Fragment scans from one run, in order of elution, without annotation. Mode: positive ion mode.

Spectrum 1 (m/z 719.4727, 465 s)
++++ over 70% | 716.9595, 716.4588
+++ 30 to 70% | 717.4646
++ 10 to 30% | 717.9615, 716.8670, 715.7289, 641.1694, 622.1323
+ up to 10% | 716.6526, 214.1535

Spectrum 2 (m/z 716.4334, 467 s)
++++ over 70% | 650.4172
+++ 30 to 70% | 707.1755, 672.9182, 672.3555, 651.4343, 648.4671, 647.4997, 343.3196, 243.1749, 191.1673

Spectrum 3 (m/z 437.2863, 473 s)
++++ over 70% | 435.2621, 315.8300
+++ 30 to 70% | 435.3129, 381.3001, 367.1134, 325.2259, 323.2334, 303.2252, 302.2083, 79.8908

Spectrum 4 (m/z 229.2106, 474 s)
++++ over 70% | 201.1845
+++ 30 to 70% | 227.1542, 221.2005, 219.1955, 202.2003, 186.1161, 149.9932, 127.0725, 103.0697
++ 10 to 30% | 158.9617

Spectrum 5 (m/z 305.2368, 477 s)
++++ over 70% | 247.1295, 149.8980
+++ 30 to 70% | 303.1383, 149.8249, 141.0886, 107.0742
++ 10 to 30% | 303.2527

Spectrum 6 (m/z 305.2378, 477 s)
++++ over 70% | 254.9785, 235.1454
+++ 30 to 70% | 303.1283, 302.7507, 271.9428
++ 10 to 30% | 303.3328, 278.2011, 251.1035

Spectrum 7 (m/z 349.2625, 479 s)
++++ over 70% | 347.2573, 307.2799
+++ 30 to 70% | 347.1440, 347.1143, 320.2029, 312.2012, 305.2494, 302.3251, 298.8228, 183.2008

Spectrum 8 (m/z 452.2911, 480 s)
++++ over 70% | 450.7369, 449.2929, 329.1862, 303.7108, 293.1797, 88.0200
+++ 30 to 70% | 433.2601, 409.1670, 402.2599, 260.0182

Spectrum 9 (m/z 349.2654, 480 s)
++++ over 70% | 347.2513, 307.2659, 195.1535
+++ 30 to 70% | 347.1921, 321.2115, 279.2279, 149.0247
++ 10 to 30% | 205.9018

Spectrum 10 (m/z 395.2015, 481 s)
++++ over 70% | 327.2261
++ 10 to 30% | 395.1971, 393.2886, 393.1826, 329.2549, 328.2356, 309.2122, 125.0391, 113.0687
+ up to 10% | 327.7614

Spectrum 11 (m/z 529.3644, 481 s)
++++ over 70% | 463.1957
+++ 30 to 70% | 520.3790, 508.4890, 429.3046, 393.3168, 371.3970, 328.2264, 327.2392, 273.1815, 180.8298

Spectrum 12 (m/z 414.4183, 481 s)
++++ over 70% | 401.2865, 397.4293, 396.4245, 371.2551, 371.1477, 352.3879, 311.3191, 301.2058, 229.2770
+++ 30 to 70% | 349.2608

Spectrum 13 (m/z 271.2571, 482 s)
++++ over 70% | 121.1023
+++ 30 to 70% | 229.2133, 224.9784, 205.2023, 187.8303, 181.1615, 177.9320, 173.1461, 117.0972, 109.1040

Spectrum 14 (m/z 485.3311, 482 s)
++++ over 70% | 483.3831, 482.8130, 482.3572, 413.4246, 385.2583, 322.1604, 223.1046, 198.0779, 116.9659
+++ 30 to 70% | 301.2215

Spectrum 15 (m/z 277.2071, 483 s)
++++ over 70% | 275.1684, 151.0969

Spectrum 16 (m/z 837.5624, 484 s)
++++ over 70% | 727.3127, 465.2988, 430.9140, 305.1724, 227.9647, 226.9508, 220.1478, 216.9349, 183.1197
+++ 30 to 70% | 641.8340

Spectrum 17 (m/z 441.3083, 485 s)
++++ over 70% | 439.3543, 439.3152, 438.2995, 389.3204, 371.1705, 338.2644, 269.2351, 243.1348, 147.1138
+++ 30 to 70% | 283.7019

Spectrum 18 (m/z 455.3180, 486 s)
++++ over 70% | 453.2153, 429.3044, 413.2673, 411.1649, 243.1690, 231.2018, 216.1268, 151.0163
+++ 30 to 70% | 453.4365, 375.3559

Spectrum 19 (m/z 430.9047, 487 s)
++++ over 70% | 226.9515
+++ 30 to 70% | 393.1745, 346.1765, 292.9615, 135.0069
++ 10 to 30% | 414.3767, 362.9117, 294.9407, 171.8394, 158.9718

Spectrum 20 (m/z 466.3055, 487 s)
++++ over 70% | 456.1407, 445.5045, 399.2322, 353.2463, 253.8042, 122.1012
+++ 30 to 70% | 272.7017, 169.1965, 135.0533, 128.9529

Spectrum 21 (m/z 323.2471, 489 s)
++++ over 70% | 321.2429
+++ 30 to 70% | 311.7470, 306.0767, 277.9749, 135.0714
++ 10 to 30% | 262.1819
+ up to 10% | 311.9596, 203.1149, 121.1000

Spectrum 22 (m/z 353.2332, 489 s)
++++ over 70% | 331.3054, 313.2921, 305.2486
+++ 30 to 70% | 327.2205, 309.2185, 208.8102, 202.1772, 169.1002, 153.1686, 113.0811

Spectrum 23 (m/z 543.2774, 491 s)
++++ over 70% | 541.3766, 499.1161, 465.2084, 463.3429, 385.2037, 378.9985, 373.1551, 365.2924, 270.9750, 206.1414

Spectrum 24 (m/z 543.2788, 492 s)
++++ over 70% | 540.3447, 501.4818, 477.3378, 423.3592, 364.1801, 269.9319, 221.1122, 175.0296, 142.9416, 135.0049

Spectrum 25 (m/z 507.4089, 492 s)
++++ over 70% | 504.3114, 439.1427, 381.1884, 311.1476, 283.1812, 215.1190
+++ 30 to 70% | 505.3578, 480.3123, 212.0910, 195.1234

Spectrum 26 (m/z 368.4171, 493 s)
++++ over 70% | 366.1425, 348.7334, 307.2873, 302.2148, 299.1983, 290.1755, 200.2356, 130.9359
+++ 30 to 70% | 366.4129, 300.8945

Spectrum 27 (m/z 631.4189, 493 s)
++++ over 70% | 430.9138
+++ 30 to 70% | 576.8752, 569.7747, 540.7472, 504.8969, 498.8993, 417.9790, 362.9267, 339.3166, 226.9778

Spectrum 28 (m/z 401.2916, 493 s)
++++ over 70% | 399.2962, 399.2366, 382.4327, 333.2036, 207.0232
+++ 30 to 70% | 398.3130, 383.2037, 344.6644, 265.0395, 191.0552

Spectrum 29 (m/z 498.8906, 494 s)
++++ over 70% | 495.8365, 362.9296, 226.9527
+++ 30 to 70% | 496.3492, 158.9639
++ 10 to 30% | 495.3509, 465.8112, 437.1804, 422.7737, 318.8728

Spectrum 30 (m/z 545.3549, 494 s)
++++ over 70% | 543.3872, 523.9915
+++ 30 to 70% | 543.2949, 525.3267, 524.3145, 477.2277, 463.4066, 336.3900, 253.3038, 240.1530

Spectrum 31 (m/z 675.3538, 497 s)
++++ over 70% | 556.4246, 555.4171
+++ 30 to 70% | 595.4156, 555.4890, 483.3766, 422.7470, 362.9221, 283.1216, 263.1364, 251.1279

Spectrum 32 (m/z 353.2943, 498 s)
++++ over 70% | 314.3066, 313.2979
+++ 30 to 70% | 351.2561, 336.2825, 331.3134, 295.2749, 285.1848, 216.9227, 205.7926, 145.0999

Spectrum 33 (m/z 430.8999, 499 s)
++++ over 70% | 226.9536
+++ 30 to 70% | 428.2895
++ 10 to 30% | 429.3072, 429.2373, 428.4419, 428.3966, 428.2318
+ up to 10% | 281.2994

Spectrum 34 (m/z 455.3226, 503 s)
++++ over 70% | 453.2714, 452.8096, 452.3693, 331.1897, 242.8495
+++ 30 to 70% | 453.5087, 453.1782, 450.8847, 351.2870, 341.2177

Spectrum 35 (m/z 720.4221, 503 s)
++++ over 70% | 686.4525
+++ 30 to 70% | 686.9513, 430.9019
++ 10 to 30% | 717.4442, 692.8434, 687.9486, 687.4398, 646.5729, 362.9156, 226.9474

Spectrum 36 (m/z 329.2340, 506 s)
++++ over 70% | 304.2972, 287.2869, 286.3330, 286.2820, 268.2630, 267.2697, 261.1266, 175.9124, 109.1042
+++ 30 to 70% | 285.2852

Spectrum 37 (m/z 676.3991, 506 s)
++++ over 70% | 643.4214, 642.9282, 642.4203
+++ 30 to 70% | 673.5167, 663.6429, 472.8965, 415.2768, 337.2770, 308.3064, 165.1282

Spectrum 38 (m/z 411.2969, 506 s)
++++ over 70% | 409.3845, 302.1381, 277.9058, 187.0868
+++ 30 to 70% | 408.2859, 392.3898, 276.9345

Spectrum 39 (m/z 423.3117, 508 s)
++++ over 70% | 421.3351, 421.2730, 421.2191, 288.9325
+++ 30 to 70% | 385.2244, 357.2819, 218.9305, 179.0227

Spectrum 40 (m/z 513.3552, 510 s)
++++ over 70% | 510.3436
+++ 30 to 70% | 330.2342, 291.2133, 257.2411, 214.1680
++ 10 to 30% | 364.2515, 290.2495, 243.1784, 231.2034, 185.1317

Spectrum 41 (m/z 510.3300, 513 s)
++++ over 70% | 508.3781, 508.0069, 429.2779, 373.2135, 214.1507, 139.1218, 92.0976
+++ 30 to 70% | 475.3258, 373.7174, 289.2340

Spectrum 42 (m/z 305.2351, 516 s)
++++ over 70% | 303.1378, 291.9981, 287.1719

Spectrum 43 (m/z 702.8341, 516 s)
++++ over 70% | 566.8807, 430.9124, 226.9512
+++ 30 to 70% | 700.7336, 687.4312, 408.6595, 362.9242, 158.9619
++ 10 to 30% | 699.4814, 431.9280

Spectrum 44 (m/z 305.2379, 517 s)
++++ over 70% | 243.9452, 235.1236, 230.1483, 220.0709, 193.1233, 130.8899, 123.1190, 113.0621
+++ 30 to 70% | 289.2192, 247.1356

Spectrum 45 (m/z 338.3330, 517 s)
++++ over 70% | 321.3156
+++ 30 to 70% | 323.3224, 322.3157, 303.3011, 259.7354, 212.2003, 135.1154, 107.0989, 100.0710, 97.0990

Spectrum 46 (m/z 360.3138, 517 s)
++++ over 70% | 226.9517
+++ 30 to 70% | 158.9648
++ 10 to 30% | 358.3682, 350.6600, 318.8858, 295.0804, 291.2366, 116.9723
+ up to 10% | 357.2388, 225.1934

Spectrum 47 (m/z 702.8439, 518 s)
++++ over 70% | 430.9145
+++ 30 to 70% | 226.9448, 158.9650
++ 10 to 30% | 667.9297, 566.8857, 498.8968, 431.9471, 365.2696, 363.9335, 294.9377

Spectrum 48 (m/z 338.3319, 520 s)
++++ over 70% | 321.3201
++ 10 to 30% | 303.2986, 237.2503, 208.2133, 184.1748, 156.1429, 142.1120, 128.8581, 121.1020, 109.1023

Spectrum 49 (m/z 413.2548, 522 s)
++++ over 70% | 411.1099, 373.3058
+++ 30 to 70% | 411.3319, 411.2269, 395.3760, 343.2584, 301.1407, 293.2446, 227.9560, 215.1758

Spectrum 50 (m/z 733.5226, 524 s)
++++ over 70% | 712.9796, 685.1284, 603.4316, 566.9086, 503.5560, 498.9264, 430.9123, 261.2008, 242.9212, 158.9641

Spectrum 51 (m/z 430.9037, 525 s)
++++ over 70% | 226.9515
++ 10 to 30% | 429.3203, 429.2516, 428.3078, 362.9274, 294.9416, 227.9559, 226.9957, 180.8755, 179.0040

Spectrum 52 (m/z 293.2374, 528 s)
++++ over 70% | 226.9542, 158.9671
+++ 30 to 70% | 291.2345, 291.1700, 221.1745
++ 10 to 30% | 201.9631

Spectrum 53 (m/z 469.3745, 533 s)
++++ over 70% | 466.8419, 466.3261, 401.2228, 348.6809, 268.1588
+++ 30 to 70% | 467.3591, 456.8379, 445.7312, 227.2294, 199.9285

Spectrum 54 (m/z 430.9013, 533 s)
++++ over 70% | 226.9519
++ 10 to 30% | 428.3198, 227.9584
+ up to 10% | 429.3709, 428.7194, 413.2757, 363.1813, 362.9229, 228.9577, 109.1021

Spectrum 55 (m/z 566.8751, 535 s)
++++ over 70% | 362.9279, 294.9349
+++ 30 to 70% | 563.4821, 431.9147, 430.9165, 226.9523, 158.9618
++ 10 to 30% | 435.1511, 214.1582, 90.9855

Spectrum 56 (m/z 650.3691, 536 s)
++++ over 70% | 582.9025
+++ 30 to 70% | 648.4285, 648.1005, 630.0658, 583.3953, 582.4024, 298.2280
++ 10 to 30% | 632.6362, 628.0772, 79.9497

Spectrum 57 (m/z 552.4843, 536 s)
++++ over 70% | 550.6554, 549.4099, 525.8008, 494.2869, 452.2554, 416.9741, 162.9412, 121.0872
+++ 30 to 70% | 550.6121, 352.9012

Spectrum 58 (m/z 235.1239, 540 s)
++++ over 70% | 233.0750, 195.1119, 193.1237, 76.0529
+++ 30 to 70% | 221.8967

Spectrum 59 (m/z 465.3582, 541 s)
++++ over 70% | 463.3250, 401.2908, 312.7713, 226.9505, 219.0923, 143.1079
+++ 30 to 70% | 393.7672, 294.9581, 267.1430, 251.1226

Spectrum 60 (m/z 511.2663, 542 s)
++++ over 70% | 142.9330
+++ 30 to 70% | 509.3263, 463.8197, 442.2884, 235.1212, 226.9536, 203.0673, 163.1445, 142.9490, 123.1149

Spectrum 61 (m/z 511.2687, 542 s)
++++ over 70% | 142.9402
++ 10 to 30% | 509.6708, 496.4821, 494.4156, 465.0939, 434.8903, 369.3483, 311.0106, 142.9033, 105.9899

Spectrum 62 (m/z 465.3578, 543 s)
++++ over 70% | 403.1711, 243.2315, 226.9499
+++ 30 to 70% | 463.2415, 425.2448, 371.8080, 353.2637, 313.1024, 237.2103, 91.9221

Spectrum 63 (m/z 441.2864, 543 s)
++++ over 70% | 439.5228, 438.5112, 373.2178, 271.3134, 270.3144
+++ 30 to 70% | 439.3343, 436.2237, 422.6631, 385.2986, 92.8956

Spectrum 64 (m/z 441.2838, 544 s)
++++ over 70% | 439.5009, 439.1589, 438.5085, 436.7931, 424.4568, 400.4181, 311.1297, 226.9506
+++ 30 to 70% | 438.2834, 361.1362

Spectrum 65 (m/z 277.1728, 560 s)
++++ over 70% | 266.2360
+++ 30 to 70% | 260.1401, 233.1203, 211.1149, 169.9687
+ up to 10% | 178.0518

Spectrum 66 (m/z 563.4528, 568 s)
++++ over 70% | 430.9197, 362.9261, 226.9498
+++ 30 to 70% | 294.9366
++ 10 to 30% | 561.3250, 560.3981, 547.3658, 490.8983, 366.1873, 228.8100

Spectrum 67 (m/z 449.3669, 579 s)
++++ over 70% | 449.3731
+++ 30 to 70% | 447.3463, 447.3119, 447.1856, 370.8253, 311.9301, 305.1516, 188.9833, 159.1826
++ 10 to 30% | 379.9176

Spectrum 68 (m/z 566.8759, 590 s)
++++ over 70% | 430.9178, 362.9271
+++ 30 to 70% | 226.9531, 158.9657
++ 10 to 30% | 563.4924, 498.8976, 431.9162, 363.9405, 294.9437, 227.9557

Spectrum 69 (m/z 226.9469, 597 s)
++++ over 70% | 158.9649
++ 10 to 30% | 144.0397, 90.9796, 85.9408
+ up to 10% | 214.8610, 195.1334, 188.1220, 187.0861, 180.1580, 161.0180

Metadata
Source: Homo sapiens
Acquired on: maXis
Preparation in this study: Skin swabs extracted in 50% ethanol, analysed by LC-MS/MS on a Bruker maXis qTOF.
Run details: material: facial skin swab; time: day 1
Dataset: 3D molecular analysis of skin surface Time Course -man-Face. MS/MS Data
